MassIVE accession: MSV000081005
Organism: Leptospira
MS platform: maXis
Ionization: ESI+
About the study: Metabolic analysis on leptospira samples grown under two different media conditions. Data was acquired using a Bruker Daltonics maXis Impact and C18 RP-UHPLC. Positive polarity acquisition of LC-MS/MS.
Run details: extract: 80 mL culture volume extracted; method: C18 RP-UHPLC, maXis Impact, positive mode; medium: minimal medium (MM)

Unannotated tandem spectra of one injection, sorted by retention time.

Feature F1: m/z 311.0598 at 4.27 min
92.0435 = 19.02 | 93.0484 = 3.18 | 108.0373 = 36.62 | 127.0416 = 5.53 | 141.0430 = 4.65 | 154.0501 = 12.34 | 155.0580 = 6.87 | 156.0009 = 42.02 | 156.0663 = 100.00 | 157.0048 = 4.51 | 157.0682 = 7.39 | 173.0465 = 9.84 | 218.0101 = 6.60 | 230.0654 = 4.76 | 245.0872 = 8.67 | 311.0609 = 13.77

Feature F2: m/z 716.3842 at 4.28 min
87.0380 = 13.09 | 89.0535 = 57.47 | 131.0615 = 8.17 | 133.0770 = 100.00 | 134.0806 = 7.22 | 137.0506 = 7.59 | 155.0604 = 10.68 | 175.0850 = 7.64 | 177.1006 = 42.16 | 221.1239 = 8.45 | 239.1329 = 9.70 | 243.1065 = 7.92 | 283.1563 = 10.63 | 287.1295 = 8.68 | 327.1797 = 8.58 | 331.1527 = 8.28 | 481.2282 = 8.17 | 525.2514 = 8.31

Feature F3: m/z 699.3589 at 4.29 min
87.0381 = 14.56 | 89.0536 = 60.74 | 111.0362 = 8.00 | 113.0520 = 6.33 | 131.0612 = 8.14 | 133.0770 = 100.00 | 134.0801 = 7.64 | 137.0507 = 7.34 | 155.0604 = 11.63 | 175.0848 = 6.38 | 177.1004 = 37.79 | 221.1244 = 6.44 | 239.1332 = 7.20 | 243.1066 = 6.97 | 287.1295 = 7.45 | 331.1535 = 6.40 | 696.3203 = 10.16 | 696.8224 = 6.38

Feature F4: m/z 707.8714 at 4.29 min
87.0381 = 14.17 | 89.0536 = 55.52 | 111.0365 = 6.87 | 113.0521 = 6.67 | 131.0619 = 9.23 | 133.0771 = 100.00 | 134.0807 = 7.52 | 137.0508 = 7.67 | 155.0599 = 9.53 | 175.0852 = 8.58 | 177.1008 = 39.38 | 199.0834 = 6.63 | 221.1237 = 7.84 | 239.1330 = 10.43 | 243.1062 = 6.43 | 283.1565 = 10.34 | 287.1295 = 6.68 | 327.1796 = 8.70

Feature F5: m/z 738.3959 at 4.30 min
87.0381 = 11.66 | 89.0536 = 50.98 | 131.0617 = 7.87 | 133.0771 = 100.00 | 134.0806 = 7.96 | 155.0603 = 10.17 | 175.0854 = 8.42 | 177.1006 = 42.70 | 221.1242 = 8.75 | 239.1332 = 9.59 | 243.1067 = 7.65 | 283.1563 = 10.24 | 287.1296 = 8.97 | 327.1791 = 8.59 | 331.1524 = 8.01 | 371.2025 = 7.48 | 375.1759 = 7.89 | 481.2283 = 7.93

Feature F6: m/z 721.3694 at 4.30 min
87.0381 = 13.48 | 89.0536 = 55.57 | 111.0364 = 7.28 | 113.0521 = 6.84 | 131.0616 = 8.58 | 133.0771 = 100.00 | 134.0808 = 8.98 | 137.0508 = 7.46 | 155.0602 = 11.82 | 175.0852 = 7.90 | 177.1006 = 38.16 | 199.0838 = 7.03 | 287.1298 = 7.86 | 331.1524 = 6.72 | 481.2289 = 8.01 | 525.2511 = 7.51 | 718.3314 = 15.30 | 718.8328 = 11.82

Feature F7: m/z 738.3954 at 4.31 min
87.0380 = 14.12 | 89.0535 = 54.83 | 131.0616 = 8.08 | 133.0771 = 100.00 | 134.0804 = 7.23 | 137.0505 = 6.71 | 155.0602 = 10.20 | 175.0847 = 7.11 | 177.1004 = 40.21 | 221.1237 = 8.78 | 239.1331 = 9.29 | 243.1065 = 7.15 | 283.1559 = 9.69 | 287.1296 = 7.92 | 327.1789 = 8.26 | 331.1528 = 7.68 | 481.2286 = 8.46 | 525.2504 = 8.26

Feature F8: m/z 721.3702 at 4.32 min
87.0379 = 15.08 | 89.0534 = 60.74 | 111.0361 = 6.59 | 131.0614 = 6.85 | 133.0770 = 100.00 | 134.0801 = 8.98 | 137.0506 = 7.76 | 155.0600 = 10.37 | 175.0851 = 6.90 | 177.1005 = 40.55 | 221.1232 = 6.65 | 243.1061 = 6.74 | 283.1561 = 6.68 | 287.1288 = 6.86 | 331.1523 = 6.56 | 481.2285 = 6.38 | 718.3319 = 9.75 | 718.8336 = 7.10

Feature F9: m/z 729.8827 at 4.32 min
87.0378 = 13.55 | 89.0536 = 54.35 | 113.0518 = 6.38 | 131.0614 = 7.14 | 133.0770 = 100.00 | 134.0806 = 8.42 | 137.0504 = 7.06 | 155.0602 = 9.87 | 175.0849 = 7.53 | 177.1004 = 42.70 | 195.1103 = 6.50 | 221.1239 = 8.72 | 239.1327 = 9.13 | 243.1066 = 6.77 | 283.1561 = 9.95 | 287.1299 = 7.26 | 327.1789 = 10.11 | 371.2022 = 7.23

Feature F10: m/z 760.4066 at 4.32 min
87.0380 = 11.63 | 89.0535 = 49.19 | 131.0614 = 8.22 | 133.0770 = 100.00 | 134.0805 = 7.25 | 155.0601 = 9.50 | 175.0848 = 7.87 | 177.1005 = 45.34 | 221.1239 = 9.77 | 239.1331 = 8.48 | 283.1562 = 10.72 | 287.1294 = 8.81 | 327.1789 = 9.70 | 331.1524 = 8.40 | 371.2019 = 7.43 | 375.1749 = 7.30 | 481.2280 = 7.29 | 525.2502 = 7.57

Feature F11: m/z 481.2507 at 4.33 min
73.0235 = 8.50 | 87.0378 = 20.09 | 89.0536 = 95.85 | 91.0412 = 12.70 | 95.0428 = 11.35 | 99.0374 = 7.46 | 111.0368 = 14.21 | 113.0524 = 11.82 | 131.0622 = 7.61 | 133.0768 = 100.00 | 134.0800 = 8.58 | 137.0501 = 13.81 | 155.0596 = 12.71 | 175.0862 = 6.43 | 177.1002 = 27.69 | 195.1102 = 6.81 | 239.1332 = 4.90 | 393.1827 = 4.99

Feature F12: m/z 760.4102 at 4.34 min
87.0385 = 12.61 | 89.0539 = 54.64 | 131.0620 = 8.03 | 133.0776 = 100.00 | 134.0811 = 7.62 | 155.0605 = 8.77 | 175.0859 = 7.62 | 177.1012 = 44.02 | 221.1244 = 9.69 | 239.1339 = 8.70 | 283.1573 = 9.75 | 287.1306 = 8.20 | 327.1805 = 8.85 | 331.1541 = 7.93 | 371.2032 = 8.20 | 375.1775 = 7.31 | 481.2297 = 7.26 | 525.2533 = 7.23
